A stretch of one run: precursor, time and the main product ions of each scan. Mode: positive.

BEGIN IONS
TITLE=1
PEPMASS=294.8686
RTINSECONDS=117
202.110 100
145.052 54
216.125 40
123.118 29
143.096 17
193.143 17
159.067 13
228.125 12
203.112 12
245.151 9
284.187 8
217.128 6
162.083 6
227.139 6
END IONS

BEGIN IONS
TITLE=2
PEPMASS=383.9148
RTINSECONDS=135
205.133 100
178.124 18
206.136 14
183.151 10
199.133 7
381.209 7
382.257 7
156.140 7
284.695 7
123.118 6
365.197 6
207.124 4
307.147 4
321.916 4
END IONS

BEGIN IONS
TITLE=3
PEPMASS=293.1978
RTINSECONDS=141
230.108 100
248.118 89
212.100 71
194.088 30
193.119 22
257.117 18
202.129 14
231.113 13
213.103 11
275.130 10
207.093 10
239.111 10
211.131 9
249.127 9
END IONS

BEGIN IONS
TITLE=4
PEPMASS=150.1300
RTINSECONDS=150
150.130 100
135.106 44
136.108 15
134.097 14
END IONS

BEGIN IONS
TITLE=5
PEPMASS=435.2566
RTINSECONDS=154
435.263 100
417.256 20
433.235 16
202.114 13
251.159 11
143.093 11
377.225 10
293.187 10
375.210 9
335.193 8
324.226 7
204.052 7
240.159 7
291.194 7
END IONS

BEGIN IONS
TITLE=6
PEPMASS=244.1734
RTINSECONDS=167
244.171 100
159.069 14
172.078 5
160.073 3
242.157 2
185.081 1
156.087 1
173.082 1
146.034 1
END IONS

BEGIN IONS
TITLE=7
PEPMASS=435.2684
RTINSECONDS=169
435.272 100
363.126 30
433.250 30
327.106 16
335.176 9
345.112 8
355.105 7
303.055 7
336.184 7
373.117 6
143.096 6
309.103 6
257.984 6
267.116 6
END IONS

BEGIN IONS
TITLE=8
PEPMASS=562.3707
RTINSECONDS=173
559.310 100
362.273 71
387.230 70
202.117 69
227.130 66
373.212 60
284.688 59
259.173 58
171.109 57
560.338 52
355.212 50
231.132 49
175.089 43
402.221 38
END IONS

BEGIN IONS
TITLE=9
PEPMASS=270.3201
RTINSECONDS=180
270.317 100
184.075 23
185.084 22
159.068 18
172.079 8
158.192 6
186.091 4
168.083 4
132.030 3
199.103 2
160.076 2
173.086 2
187.097 2
159.197 1
END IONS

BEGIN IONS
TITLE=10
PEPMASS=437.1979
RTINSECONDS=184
437.195 100
202.108 23
302.194 17
435.275 17
124.124 8
377.343 8
345.241 7
193.142 7
284.182 7
284.688 6
323.048 6
368.343 6
211.123 6
330.388 6
END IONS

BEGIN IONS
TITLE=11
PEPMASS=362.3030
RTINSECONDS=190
283.264 100
340.326 96
335.161 42
353.167 39
317.143 33
341.328 30
301.178 26
284.270 26
354.172 24
123.121 21
302.201 20
311.303 20
303.207 11
145.047 10
END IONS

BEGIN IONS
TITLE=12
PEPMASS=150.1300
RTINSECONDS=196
150.128 100
135.105 85
136.107 10
120.083 6
134.098 5
END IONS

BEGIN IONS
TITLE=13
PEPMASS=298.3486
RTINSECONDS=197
298.348 100
185.088 4
158.194 3
172.078 3
147.055 3
198.096 3
186.225 3
157.108 3
191.010 3
184.074 2
156.170 2
186.095 2
END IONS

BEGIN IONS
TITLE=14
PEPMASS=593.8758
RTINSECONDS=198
592.353 100
593.868 89
591.347 83
557.334 74
347.117 71
577.651 50
337.139 48
451.249 46
548.325 46
177.115 45
165.109 44
265.159 43
530.590 43
556.661 43
END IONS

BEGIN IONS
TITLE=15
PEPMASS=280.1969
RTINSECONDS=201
280.193 100
224.130 73
195.091 9
225.133 8
226.137 4
152.107 4
END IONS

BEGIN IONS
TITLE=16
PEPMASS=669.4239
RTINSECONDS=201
669.416 100
667.396 2
247.216 1
597.324 1
666.391 1
557.300 1
647.362 1
665.416 1
365.139 1
366.141 1
537.311 1
435.223 1
229.126 1
648.403 1
END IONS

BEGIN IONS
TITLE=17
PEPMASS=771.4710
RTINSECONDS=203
769.438 100
768.444 91
587.278 80
431.256 79
767.479 74
595.335 66
365.135 62
694.367 59
478.329 58
364.185 55
421.231 53
678.049 50
306.161 46
429.234 46
END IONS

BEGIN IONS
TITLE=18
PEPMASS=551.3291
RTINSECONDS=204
551.328 100
366.139 11
365.140 11
548.346 7
549.354 6
150.126 6
333.096 4
367.134 4
409.217 3
431.167 3
235.186 3
334.070 3
548.818 2
531.316 2
END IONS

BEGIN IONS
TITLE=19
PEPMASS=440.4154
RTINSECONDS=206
340.321 100
283.262 64
341.327 21
300.290 17
301.293 8
284.264 8
342.330 7
123.118 5
366.337 5
235.167 4
END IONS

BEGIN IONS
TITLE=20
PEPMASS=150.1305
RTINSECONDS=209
150.129 100
135.106 66
134.098 13
136.108 6
120.077 3
END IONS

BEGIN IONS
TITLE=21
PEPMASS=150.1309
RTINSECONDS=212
150.129 100
135.106 40
134.096 14
136.107 5
120.082 4
END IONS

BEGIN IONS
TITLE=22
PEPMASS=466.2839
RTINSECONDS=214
463.302 100
464.306 39
419.175 14
412.289 9
160.061 8
377.194 7
437.178 7
385.282 7
312.205 6
235.099 6
249.106 6
170.089 5
187.105 5
387.306 5
END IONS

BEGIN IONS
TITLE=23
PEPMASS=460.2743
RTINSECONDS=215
346.195 100
337.159 65
312.195 60
458.294 56
349.162 54
333.197 53
347.205 51
400.232 47
309.139 45
232.759 43
445.218 43
128.104 42
206.124 42
223.107 42
END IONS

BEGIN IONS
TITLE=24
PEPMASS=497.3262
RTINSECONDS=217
497.319 100
494.295 5
435.173 2
494.816 2
495.307 2
417.157 2
306.191 2
439.359 2
266.051 1
123.082 1
229.078 1
249.132 1
480.333 1
178.119 1
END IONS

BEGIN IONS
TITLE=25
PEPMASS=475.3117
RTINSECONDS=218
475.307 100
293.170 22
473.343 16
205.132 11
294.174 4
333.198 3
417.154 3
206.137 3
363.142 2
306.102 2
472.298 2
364.177 2
415.282 2
267.113 2
END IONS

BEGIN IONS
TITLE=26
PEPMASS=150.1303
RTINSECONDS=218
150.129 100
135.104 92
134.097 27
136.110 9
END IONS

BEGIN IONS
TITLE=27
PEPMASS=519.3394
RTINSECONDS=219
519.333 100
517.365 15
516.380 3
263.086 3
268.160 2
463.244 2
293.178 2
288.139 2
371.704 2
372.204 2
135.116 2
375.191 2
244.123 2
150.139 2
END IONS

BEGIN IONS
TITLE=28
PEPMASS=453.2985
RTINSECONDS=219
453.293 100
280.155 4
368.210 4
428.273 4
450.289 4
176.114 4
252.139 4
373.809 4
451.271 4
234.146 3
430.195 3
450.807 3
427.288 3
264.163 3
END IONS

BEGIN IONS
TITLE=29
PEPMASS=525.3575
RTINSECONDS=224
525.352 100
291.194 6
522.330 5
465.341 5
184.139 4
341.270 4
523.281 4
522.842 4
365.182 3
216.126 3
252.157 3
307.196 3
256.143 2
471.250 2
END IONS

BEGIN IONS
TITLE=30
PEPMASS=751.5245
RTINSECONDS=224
751.517 100
376.245 2
445.231 1
460.263 1
748.433 1
400.253 1
397.245 1
398.237 1
258.116 1
727.797 1
140.988 1
556.373 1
446.235 1
749.967 1
END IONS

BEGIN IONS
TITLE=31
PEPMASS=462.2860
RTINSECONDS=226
462.281 100
402.262 39
460.265 34
290.140 18
400.250 14
190.121 10
350.154 10
288.124 9
179.105 8
206.116 8
403.261 7
291.136 6
247.134 6
373.243 5
END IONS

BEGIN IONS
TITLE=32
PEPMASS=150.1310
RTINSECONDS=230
150.129 100
135.104 74
136.107 16
134.094 10
120.080 4
END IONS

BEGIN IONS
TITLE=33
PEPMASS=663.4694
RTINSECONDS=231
663.464 100
388.243 34
430.216 3
542.342 3
602.372 3
661.417 3
601.375 2
383.209 2
201.167 2
276.125 2
342.170 2
240.150 2
257.063 2
389.252 2
END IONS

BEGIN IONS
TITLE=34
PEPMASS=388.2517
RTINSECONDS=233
388.246 100
276.124 31
176.112 14
194.119 12
385.295 11
277.128 8
134.096 7
328.226 7
386.169 6
149.102 5
217.093 5
216.098 5
278.140 4
195.130 3
END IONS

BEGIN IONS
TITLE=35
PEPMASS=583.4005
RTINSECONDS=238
583.394 100
368.352 17
369.356 4
311.296 3
581.344 1
580.332 1
312.301 1
END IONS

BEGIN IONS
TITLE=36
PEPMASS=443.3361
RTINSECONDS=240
443.332 100
440.408 6
279.293 6
441.306 4
311.296 3
408.274 3
401.249 3
END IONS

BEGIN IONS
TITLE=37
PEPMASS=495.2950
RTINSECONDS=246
493.282 100
495.296 47
433.259 32
381.160 25
165.056 12
434.256 11
183.064 11
492.333 10
299.146 9
353.169 8
321.141 8
137.061 8
468.474 8
264.132 7
END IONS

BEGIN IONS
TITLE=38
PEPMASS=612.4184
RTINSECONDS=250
612.416 100
612.916 59
END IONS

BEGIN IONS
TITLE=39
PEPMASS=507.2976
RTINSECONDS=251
507.294 100
447.273 19
197.085 18
504.332 14
179.070 11
395.174 9
505.338 8
448.276 7
335.148 7
396.179 6
449.276 5
151.078 5
180.075 5
133.061 4
END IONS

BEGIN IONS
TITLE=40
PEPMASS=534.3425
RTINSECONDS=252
534.346 100
423.193 57
531.383 45
422.214 21
345.362 20
479.271 18
350.773 18
421.267 17
349.127 16
368.126 16
532.359 15
425.217 14
207.111 14
233.114 12
END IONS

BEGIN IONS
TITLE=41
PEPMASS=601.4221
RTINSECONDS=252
421.259 100
315.096 79
571.410 62
389.253 62
598.418 57
599.417 57
527.240 50
447.292 48
505.335 47
545.247 46
563.374 45
572.412 38
471.174 29
506.334 25
END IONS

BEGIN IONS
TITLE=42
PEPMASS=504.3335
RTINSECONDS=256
504.331 100
501.372 82
444.313 29
392.205 24
502.340 19
390.190 13
332.188 12
445.320 8
391.189 7
179.073 6
388.249 6
447.272 6
254.143 4
197.085 4
END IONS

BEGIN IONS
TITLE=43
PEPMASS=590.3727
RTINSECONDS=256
590.365 100
530.347 46
588.357 19
531.348 18
280.154 15
262.146 13
358.198 13
470.323 9
418.224 7
532.350 7
528.326 7
478.244 6
479.250 6
234.157 5
END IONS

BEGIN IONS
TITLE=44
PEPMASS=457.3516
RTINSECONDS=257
457.351 100
455.341 2
369.351 1
455.237 1
END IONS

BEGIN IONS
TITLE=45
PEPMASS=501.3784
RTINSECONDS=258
444.309 100
501.373 66
390.189 60
442.297 43
392.206 41
332.184 41
330.169 27
249.113 24
254.147 22
190.121 21
443.294 19
236.134 18
388.243 18
445.303 17
END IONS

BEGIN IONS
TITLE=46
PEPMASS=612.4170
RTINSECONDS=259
612.414 100
335.222 22
609.393 20
554.356 15
251.096 11
429.173 8
608.413 8
559.082 8
579.752 8
399.226 7
480.311 7
610.382 7
307.178 6
571.320 6
END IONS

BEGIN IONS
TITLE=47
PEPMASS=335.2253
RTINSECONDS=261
335.221 100
168.031 50
223.096 18
224.104 9
333.325 3
225.128 3
293.162 3
169.034 3
END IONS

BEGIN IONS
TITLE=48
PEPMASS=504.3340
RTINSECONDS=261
504.331 100
444.309 25
392.209 14
445.314 10
332.192 9
502.325 8
442.294 7
236.132 6
388.245 5
333.188 3
393.207 3
305.174 3
331.181 3
190.124 3
END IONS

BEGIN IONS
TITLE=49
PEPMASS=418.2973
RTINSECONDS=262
418.296 100
306.172 14
304.151 8
416.280 5
309.135 3
415.319 3
362.237 2
163.117 2
307.171 2
392.294 2
153.055 1
361.221 1
250.106 1
275.102 1
END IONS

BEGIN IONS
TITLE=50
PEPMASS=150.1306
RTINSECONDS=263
150.130 100
135.106 60
134.098 12
136.107 10
END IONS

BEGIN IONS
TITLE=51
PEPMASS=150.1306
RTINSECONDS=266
150.129 100
135.105 70
134.098 15
136.108 8
END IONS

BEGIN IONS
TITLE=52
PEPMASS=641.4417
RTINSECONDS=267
641.438 100
606.392 11
639.446 8
606.898 6
607.399 3
607.891 3
638.402 3
192.113 2
637.399 2
638.928 2
511.318 2
200.950 2
309.131 2
419.274 1
END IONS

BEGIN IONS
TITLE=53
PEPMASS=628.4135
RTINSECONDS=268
628.409 100
437.333 2
186.126 2
510.795 2
349.235 2
433.184 2
606.406 2
499.315 2
518.288 2
626.652 2
430.303 1
447.293 1
283.112 1
625.409 1
END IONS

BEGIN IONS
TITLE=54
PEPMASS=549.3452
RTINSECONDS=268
549.341 100
377.196 33
276.163 20
489.321 19
437.210 17
546.384 15
378.220 15
547.372 12
258.153 12
438.224 9
217.124 9
225.076 8
434.274 7
490.313 7
END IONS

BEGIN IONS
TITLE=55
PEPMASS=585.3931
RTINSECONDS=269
421.258 100
585.389 90
422.264 23
317.197 14
473.248 10
294.176 9
335.200 8
516.333 8
525.362 7
266.139 7
528.326 6
413.248 6
517.360 6
523.296 5
END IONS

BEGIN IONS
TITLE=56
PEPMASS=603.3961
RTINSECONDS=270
542.345 100
292.157 60
430.220 40
246.152 35
274.149 29
482.326 26
543.352 23
490.243 22
370.202 20
228.141 17
293.157 13
247.145 12
256.135 12
366.227 10
END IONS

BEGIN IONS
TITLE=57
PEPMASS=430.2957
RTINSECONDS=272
430.294 100
318.171 26
427.339 4
319.173 4
428.346 2
374.234 1
END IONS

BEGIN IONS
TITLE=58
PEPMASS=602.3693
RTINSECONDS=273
602.368 100
542.346 43
274.146 25
292.156 24
543.359 18
246.150 15
430.222 14
482.326 13
256.137 12
490.248 11
370.200 10
491.266 10
228.140 8
275.148 8
END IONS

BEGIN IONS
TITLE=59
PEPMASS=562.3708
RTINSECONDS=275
519.263 100
562.366 47
559.411 46
560.413 24
520.267 23
479.266 5
504.373 5
END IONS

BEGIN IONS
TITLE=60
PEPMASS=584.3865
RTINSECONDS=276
519.258 100
421.256 42
325.217 28
332.186 24
409.276 24
317.185 23
497.340 20
520.265 17
582.375 16
150.132 16
521.378 16
581.402 15
410.276 14
422.253 14
END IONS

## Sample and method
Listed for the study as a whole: unidentified soil organisms, unidentified plant colonizing microorganisms
Instrument: micrOTOF-Q II
Study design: A tomato plant grown in a garden was swabbed with ethyl acetate soaked swabs at stems, branches, leaves and surrounding soil.
Preparation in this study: Swabs soaked in ethyl acetate used to sample plant surfaces and soil; extracts analysed by LC-MS on a micrOTOF-Q II.
This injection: extract: ethyl acetate; material: leaf swab
Study: Tomato Plant 3D Swabs with controls
Tags: plants, microbiome, soil
